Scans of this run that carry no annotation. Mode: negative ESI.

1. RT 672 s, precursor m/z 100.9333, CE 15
mass=99.925, height=90; mass=100.933, height=100

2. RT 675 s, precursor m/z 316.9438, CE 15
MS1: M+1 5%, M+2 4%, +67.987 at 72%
mass=110.900, height=70; mass=116.927, height=55; mass=199.850, height=58; mass=227.126, height=62; mass=266.826, height=100; mass=272.903, height=38; mass=290.038, height=52

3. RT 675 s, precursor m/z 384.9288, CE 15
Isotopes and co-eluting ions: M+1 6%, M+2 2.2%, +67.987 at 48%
mass=100.933, height=75; mass=116.929, height=78; mass=138.909, height=88; mass=140.008, height=44; mass=183.007, height=100; mass=233.151, height=94; mass=300.809, height=47

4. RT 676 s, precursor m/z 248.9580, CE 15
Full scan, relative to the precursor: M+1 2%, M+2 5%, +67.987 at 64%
mass=79.027, height=46; mass=99.097, height=30; mass=101.917, height=33; mass=140.074, height=100; mass=157.851, height=26; mass=159.892, height=74; mass=162.136, height=28; mass=165.027, height=39; mass=170.191, height=25; mass=192.986, height=26; mass=196.175, height=26; mass=212.759, height=26; mass=221.867, height=28; mass=246.077, height=57

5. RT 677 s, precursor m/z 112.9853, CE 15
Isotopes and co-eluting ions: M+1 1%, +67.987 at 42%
mass=54.359, height=36; mass=99.928, height=100

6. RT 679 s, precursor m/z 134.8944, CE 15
mass=99.924, height=67; mass=115.921, height=73; mass=134.893, height=100

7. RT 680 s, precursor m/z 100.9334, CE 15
mass=62.996, height=36; mass=90.083, height=25; mass=100.935, height=100

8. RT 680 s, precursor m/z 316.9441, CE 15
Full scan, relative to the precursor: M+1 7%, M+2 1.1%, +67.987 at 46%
mass=112.984, height=57; mass=136.020, height=50; mass=195.061, height=100; mass=233.007, height=52

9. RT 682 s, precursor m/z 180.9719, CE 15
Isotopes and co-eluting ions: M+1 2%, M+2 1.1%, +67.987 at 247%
mass=119.049, height=100; mass=145.688, height=74

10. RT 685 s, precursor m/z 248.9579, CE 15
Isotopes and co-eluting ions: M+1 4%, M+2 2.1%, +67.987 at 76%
mass=56.030, height=58; mass=73.995, height=70; mass=75.985, height=89; mass=112.949, height=73; mass=147.031, height=92; mass=149.097, height=56; mass=153.112, height=68; mass=161.804, height=57; mass=178.139, height=97; mass=179.971, height=62; mass=188.811, height=100; mass=194.785, height=76; mass=242.087, height=84; mass=247.203, height=57

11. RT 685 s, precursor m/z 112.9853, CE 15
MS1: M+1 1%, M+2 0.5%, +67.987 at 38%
mass=64.117, height=19; mass=64.803, height=11; mass=97.931, height=29; mass=99.926, height=100; mass=100.088, height=21

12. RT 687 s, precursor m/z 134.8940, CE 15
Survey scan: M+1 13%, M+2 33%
mass=84.931, height=29; mass=99.927, height=100; mass=100.927, height=25

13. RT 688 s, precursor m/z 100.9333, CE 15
mass=60.949, height=48; mass=81.869, height=45; mass=98.001, height=100

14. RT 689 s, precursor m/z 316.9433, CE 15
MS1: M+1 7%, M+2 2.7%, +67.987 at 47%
mass=100.935, height=62; mass=112.984, height=69; mass=136.892, height=97; mass=225.074, height=52; mass=230.091, height=52; mass=232.141, height=59; mass=237.071, height=100; mass=272.074, height=62

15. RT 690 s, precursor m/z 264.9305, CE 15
mass=96.961, height=88; mass=104.058, height=85; mass=106.995, height=100; mass=128.031, height=46; mass=134.007, height=37; mass=197.054, height=68; mass=199.853, height=93

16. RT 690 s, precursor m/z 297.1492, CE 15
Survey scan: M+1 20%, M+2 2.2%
mass=79.957, height=4; mass=91.056, height=3; mass=129.937, height=10; mass=155.986, height=3; mass=183.001, height=8; mass=183.011, height=56; mass=184.015, height=20; mass=185.013, height=3; mass=196.063, height=3; mass=221.031, height=9; mass=222.073, height=3; mass=233.190, height=5; mass=253.926, height=5; mass=297.151, height=100

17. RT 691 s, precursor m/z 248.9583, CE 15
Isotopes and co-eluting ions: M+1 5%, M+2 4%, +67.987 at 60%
mass=83.965, height=43; mass=122.120, height=28; mass=123.034, height=38; mass=128.165, height=28; mass=135.053, height=28; mass=159.906, height=26; mass=164.083, height=32; mass=187.004, height=40; mass=188.065, height=30; mass=200.130, height=28; mass=206.090, height=32; mass=217.111, height=36; mass=228.785, height=100

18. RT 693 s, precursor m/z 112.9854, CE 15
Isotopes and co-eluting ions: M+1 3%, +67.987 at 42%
mass=70.595, height=63; mass=86.893, height=26; mass=99.927, height=100

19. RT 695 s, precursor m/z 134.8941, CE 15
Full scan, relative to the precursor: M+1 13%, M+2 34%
mass=99.922, height=54; mass=134.893, height=100

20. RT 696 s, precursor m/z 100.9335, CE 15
mass=61.915, height=100; mass=73.100, height=47; mass=83.931, height=47; mass=88.009, height=56; mass=100.933, height=28

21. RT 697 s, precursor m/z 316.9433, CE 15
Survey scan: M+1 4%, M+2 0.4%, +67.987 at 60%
mass=101.921, height=30; mass=112.986, height=100; mass=114.935, height=37; mass=118.997, height=25; mass=133.028, height=17; mass=133.873, height=17; mass=218.975, height=44; mass=248.956, height=17; mass=303.029, height=35

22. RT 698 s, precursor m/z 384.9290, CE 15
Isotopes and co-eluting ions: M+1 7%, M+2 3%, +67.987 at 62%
mass=112.986, height=48; mass=113.952, height=57; mass=162.908, height=58; mass=181.054, height=58; mass=206.895, height=42; mass=216.852, height=100; mass=220.074, height=76; mass=287.118, height=64; mass=316.811, height=55

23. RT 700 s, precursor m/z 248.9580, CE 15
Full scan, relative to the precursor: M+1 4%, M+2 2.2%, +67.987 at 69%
mass=57.960, height=20; mass=95.103, height=100; mass=151.119, height=19; mass=154.802, height=45; mass=156.073, height=24; mass=164.081, height=30; mass=199.956, height=20; mass=200.859, height=32; mass=204.964, height=48; mass=207.141, height=26; mass=210.858, height=28; mass=213.913, height=22; mass=233.969, height=25; mass=236.081, height=30

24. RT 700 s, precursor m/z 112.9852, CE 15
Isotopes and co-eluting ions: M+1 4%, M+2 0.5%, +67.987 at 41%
mass=60.495, height=56; mass=99.224, height=100

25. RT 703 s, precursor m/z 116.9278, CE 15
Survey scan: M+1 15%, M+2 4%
mass=99.926, height=100

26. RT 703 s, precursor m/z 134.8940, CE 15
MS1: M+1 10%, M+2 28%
mass=58.228, height=28; mass=99.925, height=56; mass=134.896, height=100

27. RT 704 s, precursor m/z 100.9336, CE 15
mass=53.033, height=66; mass=60.923, height=87; mass=62.063, height=41; mass=66.947, height=100; mass=96.947, height=51

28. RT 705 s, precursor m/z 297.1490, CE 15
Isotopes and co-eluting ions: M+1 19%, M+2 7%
mass=79.958, height=3; mass=119.050, height=18; mass=157.984, height=2; mass=165.847, height=2; mass=183.011, height=93; mass=184.015, height=22; mass=184.020, height=7; mass=185.010, height=4; mass=186.016, height=3; mass=200.030, height=3; mass=234.200, height=2; mass=238.012, height=2; mass=270.033, height=3; mass=297.148, height=100

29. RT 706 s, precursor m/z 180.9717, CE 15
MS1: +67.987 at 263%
mass=119.046, height=100; mass=141.019, height=60

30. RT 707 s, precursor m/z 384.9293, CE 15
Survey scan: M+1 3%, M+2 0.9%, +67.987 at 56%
mass=92.920, height=39; mass=112.988, height=61; mass=138.891, height=32; mass=140.940, height=84; mass=162.998, height=28; mass=320.996, height=100

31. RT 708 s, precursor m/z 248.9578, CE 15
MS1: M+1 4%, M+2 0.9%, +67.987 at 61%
mass=67.016, height=60; mass=72.879, height=35; mass=117.885, height=41; mass=122.110, height=46; mass=138.019, height=43; mass=142.981, height=32; mass=144.165, height=35; mass=154.905, height=32; mass=161.099, height=100; mass=218.129, height=46; mass=224.056, height=32; mass=225.146, height=51; mass=233.916, height=32; mass=237.005, height=40

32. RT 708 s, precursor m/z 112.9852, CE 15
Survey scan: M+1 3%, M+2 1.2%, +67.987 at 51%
mass=85.295, height=25; mass=85.698, height=24; mass=88.151, height=49; mass=99.926, height=100

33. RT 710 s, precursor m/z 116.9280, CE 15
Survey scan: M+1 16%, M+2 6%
mass=99.925, height=76; mass=116.929, height=100

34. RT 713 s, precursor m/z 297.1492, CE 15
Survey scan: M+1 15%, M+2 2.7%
mass=74.014, height=3; mass=80.879, height=2; mass=82.033, height=3; mass=119.050, height=8; mass=157.985, height=6; mass=168.840, height=2; mass=169.143, height=2; mass=183.012, height=66; mass=184.019, height=29; mass=192.959, height=2; mass=199.023, height=3; mass=243.012, height=4; mass=280.029, height=2; mass=297.149, height=100

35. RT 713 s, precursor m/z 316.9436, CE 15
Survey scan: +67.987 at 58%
mass=112.984, height=100; mass=116.929, height=37; mass=160.891, height=37; mass=183.857, height=23; mass=209.078, height=20; mass=223.961, height=19; mass=239.897, height=49; mass=289.246, height=51

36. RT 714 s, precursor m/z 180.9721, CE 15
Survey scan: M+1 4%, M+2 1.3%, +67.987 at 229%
mass=50.730, height=100; mass=61.983, height=90

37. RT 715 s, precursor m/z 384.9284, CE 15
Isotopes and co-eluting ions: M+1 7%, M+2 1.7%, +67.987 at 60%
mass=112.985, height=80; mass=138.911, height=23; mass=167.034, height=26; mass=186.938, height=27; mass=275.028, height=41; mass=316.148, height=42; mass=340.161, height=41; mass=341.932, height=23; mass=353.991, height=100

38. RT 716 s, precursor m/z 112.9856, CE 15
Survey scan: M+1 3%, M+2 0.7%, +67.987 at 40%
mass=65.883, height=53; mass=71.880, height=100; mass=86.922, height=86; mass=99.924, height=65; mass=99.927, height=55

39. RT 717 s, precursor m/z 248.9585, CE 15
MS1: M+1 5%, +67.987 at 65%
mass=149.035, height=89; mass=176.975, height=100; mass=194.164, height=47; mass=196.053, height=32; mass=220.951, height=36; mass=235.116, height=38

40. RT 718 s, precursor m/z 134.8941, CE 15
mass=133.514, height=57; mass=134.896, height=100

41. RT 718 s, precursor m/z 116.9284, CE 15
mass=85.414, height=52; mass=100.925, height=100

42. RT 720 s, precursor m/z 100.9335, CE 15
mass=85.979, height=65; mass=87.111, height=100; mass=100.931, height=65

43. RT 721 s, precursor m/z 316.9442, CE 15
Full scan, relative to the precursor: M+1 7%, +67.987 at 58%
mass=116.929, height=52; mass=118.995, height=52; mass=130.929, height=66; mass=180.971, height=72; mass=205.172, height=83; mass=209.043, height=86; mass=217.184, height=100; mass=223.003, height=86; mass=261.080, height=55; mass=264.260, height=62; mass=277.064, height=90; mass=313.903, height=83

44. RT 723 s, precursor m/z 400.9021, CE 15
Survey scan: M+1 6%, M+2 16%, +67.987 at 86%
mass=112.985, height=100; mass=116.931, height=29; mass=132.899, height=24; mass=167.031, height=78; mass=172.827, height=13; mass=176.964, height=16; mass=179.067, height=13; mass=230.974, height=13; mass=248.957, height=50; mass=260.010, height=15

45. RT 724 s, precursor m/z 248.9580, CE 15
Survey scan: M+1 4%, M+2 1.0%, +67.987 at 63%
mass=59.070, height=47; mass=99.926, height=67; mass=100.026, height=70; mass=115.943, height=46; mass=143.887, height=53; mass=147.042, height=47; mass=150.083, height=47; mass=159.182, height=46; mass=181.124, height=49; mass=202.128, height=100; mass=205.122, height=46; mass=231.738, height=51; mass=244.858, height=49; mass=246.056, height=67

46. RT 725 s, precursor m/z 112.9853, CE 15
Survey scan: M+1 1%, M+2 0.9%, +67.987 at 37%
mass=99.925, height=100; mass=100.270, height=76

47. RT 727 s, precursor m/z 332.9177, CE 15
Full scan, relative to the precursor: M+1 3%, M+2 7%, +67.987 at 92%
mass=112.979, height=15; mass=112.984, height=100; mass=116.930, height=27; mass=134.047, height=30; mass=172.967, height=38; mass=201.041, height=45; mass=233.971, height=26; mass=265.145, height=22

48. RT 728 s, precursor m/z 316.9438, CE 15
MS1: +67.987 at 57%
mass=76.017, height=66; mass=92.028, height=92; mass=112.986, height=50; mass=142.109, height=64; mass=154.884, height=100; mass=156.002, height=65; mass=160.941, height=46; mass=191.927, height=46; mass=204.777, height=66; mass=244.167, height=54; mass=247.038, height=59; mass=256.865, height=62; mass=263.989, height=60; mass=272.303, height=59

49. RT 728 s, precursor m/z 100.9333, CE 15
mass=59.364, height=100

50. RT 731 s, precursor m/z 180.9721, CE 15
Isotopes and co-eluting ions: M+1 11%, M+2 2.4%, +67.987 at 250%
mass=62.774, height=32; mass=69.174, height=31; mass=88.786, height=31; mass=93.034, height=40; mass=134.385, height=100; mass=153.893, height=18

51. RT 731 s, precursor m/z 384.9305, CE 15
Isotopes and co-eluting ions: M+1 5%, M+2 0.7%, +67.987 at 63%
mass=99.926, height=44; mass=100.934, height=50; mass=112.986, height=100; mass=120.959, height=76; mass=121.025, height=20; mass=143.106, height=27; mass=168.038, height=55; mass=192.988, height=79; mass=218.879, height=55; mass=270.966, height=24; mass=317.216, height=34; mass=326.151, height=38; mass=339.193, height=24; mass=367.183, height=26

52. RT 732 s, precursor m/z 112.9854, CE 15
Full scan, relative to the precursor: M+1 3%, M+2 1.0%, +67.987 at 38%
mass=50.103, height=47; mass=54.721, height=69; mass=63.623, height=45; mass=64.475, height=31; mass=73.556, height=100; mass=79.447, height=31; mass=87.310, height=37; mass=90.652, height=31; mass=99.924, height=43; mass=100.492, height=29; mass=100.788, height=69; mass=111.191, height=31

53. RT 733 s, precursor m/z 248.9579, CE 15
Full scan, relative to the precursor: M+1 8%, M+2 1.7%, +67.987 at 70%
mass=137.026, height=28; mass=183.137, height=23; mass=208.027, height=45; mass=218.886, height=48; mass=227.143, height=100

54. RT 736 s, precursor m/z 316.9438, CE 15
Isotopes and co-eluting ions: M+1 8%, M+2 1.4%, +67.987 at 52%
mass=82.020, height=41; mass=96.928, height=46; mass=118.091, height=33; mass=133.063, height=36; mass=134.033, height=83; mass=141.064, height=100; mass=158.108, height=42; mass=171.898, height=33; mass=210.072, height=41; mass=257.772, height=77; mass=271.856, height=38; mass=273.332, height=39; mass=282.310, height=35; mass=314.826, height=30

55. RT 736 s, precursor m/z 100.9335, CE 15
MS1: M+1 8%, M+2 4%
mass=78.664, height=58; mass=100.932, height=100

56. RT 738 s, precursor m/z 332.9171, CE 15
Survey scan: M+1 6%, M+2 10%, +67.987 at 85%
mass=96.960, height=81; mass=112.987, height=50; mass=173.001, height=100; mass=238.106, height=47; mass=265.042, height=97; mass=289.219, height=42

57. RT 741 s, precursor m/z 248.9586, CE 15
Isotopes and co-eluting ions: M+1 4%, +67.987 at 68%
mass=62.075, height=51; mass=83.920, height=36; mass=92.897, height=96; mass=100.935, height=56; mass=105.034, height=36; mass=119.071, height=53; mass=139.898, height=100; mass=147.047, height=47; mass=163.874, height=47; mass=176.033, height=80; mass=188.868, height=40; mass=203.106, height=93; mass=209.069, height=38; mass=229.805, height=36

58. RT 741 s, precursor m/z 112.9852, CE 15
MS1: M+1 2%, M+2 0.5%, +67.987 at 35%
mass=97.930, height=100; mass=99.925, height=38

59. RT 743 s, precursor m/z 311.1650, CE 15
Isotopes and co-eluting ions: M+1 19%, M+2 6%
mass=115.921, height=3; mass=119.051, height=17; mass=166.824, height=4; mass=170.004, height=9; mass=183.011, height=59; mass=184.017, height=12; mass=197.026, height=31; mass=199.030, height=3; mass=212.046, height=3; mass=225.057, height=3; mass=242.288, height=8; mass=248.931, height=5; mass=255.095, height=3; mass=311.164, height=100

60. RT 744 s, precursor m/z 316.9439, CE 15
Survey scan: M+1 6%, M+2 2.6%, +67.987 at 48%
mass=65.083, height=38; mass=70.037, height=100; mass=107.028, height=47; mass=112.986, height=52; mass=124.026, height=53; mass=135.102, height=52; mass=135.156, height=83; mass=155.853, height=48; mass=181.943, height=73; mass=193.778, height=75; mass=200.966, height=73; mass=226.033, height=78; mass=262.222, height=88; mass=274.128, height=59

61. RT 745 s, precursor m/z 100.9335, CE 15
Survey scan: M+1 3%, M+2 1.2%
mass=66.282, height=31; mass=100.934, height=100

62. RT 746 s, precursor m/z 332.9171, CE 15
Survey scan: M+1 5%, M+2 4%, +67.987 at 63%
mass=68.020, height=48; mass=84.996, height=67; mass=112.987, height=40; mass=114.989, height=75; mass=129.975, height=52; mass=139.000, height=100; mass=205.025, height=58; mass=295.885, height=77

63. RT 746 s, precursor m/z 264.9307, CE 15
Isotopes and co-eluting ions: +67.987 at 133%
mass=96.959, height=27; mass=99.927, height=58; mass=128.928, height=19; mass=153.006, height=31; mass=164.031, height=100; mass=165.978, height=60; mass=166.949, height=40; mass=199.849, height=22; mass=239.160, height=20

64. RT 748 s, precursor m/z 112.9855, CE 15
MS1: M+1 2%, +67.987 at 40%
mass=63.022, height=100; mass=63.993, height=69; mass=66.970, height=50; mass=73.882, height=93; mass=93.974, height=52; mass=99.929, height=70; mass=101.038, height=48

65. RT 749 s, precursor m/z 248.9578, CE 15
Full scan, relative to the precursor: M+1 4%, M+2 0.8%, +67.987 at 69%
mass=94.858, height=59; mass=109.028, height=37; mass=112.983, height=87; mass=123.142, height=100; mass=173.077, height=35; mass=220.099, height=67

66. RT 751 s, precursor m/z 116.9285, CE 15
mass=99.928, height=100; mass=100.924, height=36

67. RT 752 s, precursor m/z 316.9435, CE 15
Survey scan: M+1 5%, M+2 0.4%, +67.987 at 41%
mass=80.965, height=85; mass=84.081, height=48; mass=89.037, height=67; mass=100.933, height=79; mass=112.984, height=58; mass=116.926, height=56; mass=146.183, height=57; mass=151.824, height=46; mass=167.813, height=58; mass=177.836, height=50; mass=182.848, height=50; mass=194.989, height=100; mass=197.125, height=73; mass=226.844, height=60

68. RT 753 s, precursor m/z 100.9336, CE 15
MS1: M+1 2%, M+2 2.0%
mass=99.921, height=79; mass=99.925, height=47; mass=100.927, height=100; mass=100.933, height=67

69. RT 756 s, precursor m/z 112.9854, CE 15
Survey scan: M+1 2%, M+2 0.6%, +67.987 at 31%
mass=68.088, height=48; mass=69.999, height=30; mass=74.920, height=30; mass=82.941, height=34; mass=99.109, height=100; mass=99.927, height=34; mass=108.141, height=39; mass=110.040, height=32

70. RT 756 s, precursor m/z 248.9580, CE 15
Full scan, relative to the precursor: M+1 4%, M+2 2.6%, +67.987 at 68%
mass=78.934, height=44; mass=106.041, height=56; mass=113.000, height=82; mass=124.016, height=58; mass=127.111, height=100; mass=162.050, height=47; mass=242.294, height=50

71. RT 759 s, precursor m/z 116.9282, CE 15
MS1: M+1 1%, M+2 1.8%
mass=99.925, height=100

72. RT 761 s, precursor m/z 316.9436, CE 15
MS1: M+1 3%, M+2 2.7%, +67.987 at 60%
mass=74.061, height=54; mass=80.965, height=71; mass=87.931, height=76; mass=102.848, height=49; mass=120.039, height=51; mass=152.920, height=69; mass=153.028, height=57; mass=166.868, height=100; mass=174.952, height=61; mass=180.975, height=54; mass=228.742, height=58; mass=270.003, height=53; mass=271.989, height=68; mass=305.169, height=78

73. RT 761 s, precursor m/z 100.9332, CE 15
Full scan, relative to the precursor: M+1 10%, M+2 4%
mass=99.925, height=100; mass=100.934, height=35; mass=101.023, height=35

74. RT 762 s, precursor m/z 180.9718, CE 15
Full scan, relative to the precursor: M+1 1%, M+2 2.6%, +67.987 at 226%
mass=162.871, height=100

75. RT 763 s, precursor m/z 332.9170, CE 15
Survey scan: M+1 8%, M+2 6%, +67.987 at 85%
mass=112.988, height=100; mass=114.934, height=56; mass=116.926, height=56; mass=123.057, height=33; mass=135.893, height=62; mass=201.856, height=47; mass=213.989, height=31; mass=224.171, height=40; mass=227.015, height=31; mass=245.154, height=47; mass=265.046, height=53; mass=265.146, height=93

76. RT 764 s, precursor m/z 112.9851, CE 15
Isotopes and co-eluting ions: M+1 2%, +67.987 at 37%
mass=50.949, height=26; mass=91.906, height=20; mass=97.928, height=19; mass=99.925, height=100; mass=107.147, height=14

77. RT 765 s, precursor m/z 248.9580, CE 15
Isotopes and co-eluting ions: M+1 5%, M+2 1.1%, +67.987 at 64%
mass=183.067, height=100; mass=185.163, height=94; mass=190.219, height=72

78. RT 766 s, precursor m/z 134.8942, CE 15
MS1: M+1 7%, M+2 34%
mass=77.040, height=36; mass=91.019, height=43; mass=99.926, height=94; mass=134.896, height=100

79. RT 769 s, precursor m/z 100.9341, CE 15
mass=64.715, height=100; mass=70.886, height=34; mass=74.116, height=42; mass=100.936, height=89

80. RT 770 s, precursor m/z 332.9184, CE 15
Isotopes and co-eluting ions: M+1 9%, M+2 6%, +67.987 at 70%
mass=96.960, height=36; mass=112.989, height=37; mass=129.973, height=95; mass=155.069, height=83; mass=174.103, height=69; mass=181.865, height=57; mass=184.983, height=40; mass=191.087, height=40; mass=201.145, height=45; mass=225.034, height=36; mass=248.077, height=100; mass=251.049, height=43; mass=302.962, height=40

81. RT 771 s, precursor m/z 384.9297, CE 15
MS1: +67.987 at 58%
mass=112.986, height=100; mass=138.910, height=26; mass=148.982, height=42; mass=220.951, height=25; mass=287.992, height=28; mass=311.164, height=20

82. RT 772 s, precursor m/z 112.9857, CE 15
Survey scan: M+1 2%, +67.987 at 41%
mass=66.962, height=80; mass=76.952, height=37; mass=77.882, height=37; mass=80.895, height=37; mass=86.031, height=100; mass=103.905, height=80; mass=106.130, height=44

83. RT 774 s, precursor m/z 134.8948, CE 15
mass=99.926, height=100; mass=101.170, height=20; mass=134.896, height=56

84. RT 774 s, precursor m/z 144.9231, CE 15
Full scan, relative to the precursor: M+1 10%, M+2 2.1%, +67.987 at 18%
mass=84.939, height=100; mass=116.586, height=52

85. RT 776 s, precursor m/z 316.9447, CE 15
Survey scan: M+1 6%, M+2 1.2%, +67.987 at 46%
mass=90.066, height=66; mass=112.986, height=100; mass=118.977, height=34; mass=119.015, height=63; mass=127.162, height=69; mass=139.831, height=49; mass=143.163, height=75; mass=160.967, height=71; mass=173.127, height=49; mass=203.761, height=41; mass=223.062, height=36; mass=235.134, height=37; mass=243.124, height=41; mass=249.143, height=53

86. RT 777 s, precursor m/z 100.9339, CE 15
mass=50.917, height=100; mass=90.882, height=87

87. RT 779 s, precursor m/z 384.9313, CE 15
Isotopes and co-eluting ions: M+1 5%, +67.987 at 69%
mass=100.935, height=32; mass=112.984, height=66; mass=135.031, height=100; mass=155.982, height=32; mass=166.990, height=42; mass=166.995, height=35; mass=180.971, height=49; mass=192.985, height=40; mass=242.988, height=36; mass=248.029, height=51; mass=251.143, height=70; mass=311.163, height=66

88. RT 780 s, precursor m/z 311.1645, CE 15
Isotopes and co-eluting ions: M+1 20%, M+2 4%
mass=50.972, height=1; mass=79.957, height=1; mass=119.050, height=11; mass=158.977, height=1; mass=170.004, height=2; mass=183.011, height=97; mass=184.014, height=11; mass=185.008, height=7; mass=197.026, height=8; mass=230.774, height=2; mass=265.888, height=1; mass=273.763, height=1; mass=304.969, height=1; mass=311.165, height=100

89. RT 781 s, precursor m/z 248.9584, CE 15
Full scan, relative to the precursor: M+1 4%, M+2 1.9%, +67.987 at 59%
mass=72.994, height=44; mass=106.041, height=56; mass=181.027, height=100; mass=210.000, height=82

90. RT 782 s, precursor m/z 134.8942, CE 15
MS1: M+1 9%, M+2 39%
mass=99.926, height=27; mass=134.893, height=100

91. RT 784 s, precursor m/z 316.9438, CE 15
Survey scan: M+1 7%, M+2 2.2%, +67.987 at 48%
mass=123.008, height=36; mass=123.997, height=38; mass=138.913, height=38; mass=157.052, height=46; mass=158.108, height=57; mass=158.125, height=36; mass=220.942, height=38; mass=237.144, height=35; mass=253.755, height=54; mass=259.309, height=74; mass=272.102, height=37; mass=276.218, height=65; mass=285.290, height=100; mass=307.027, height=74

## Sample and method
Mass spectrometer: Waters SYNAPT G2-S
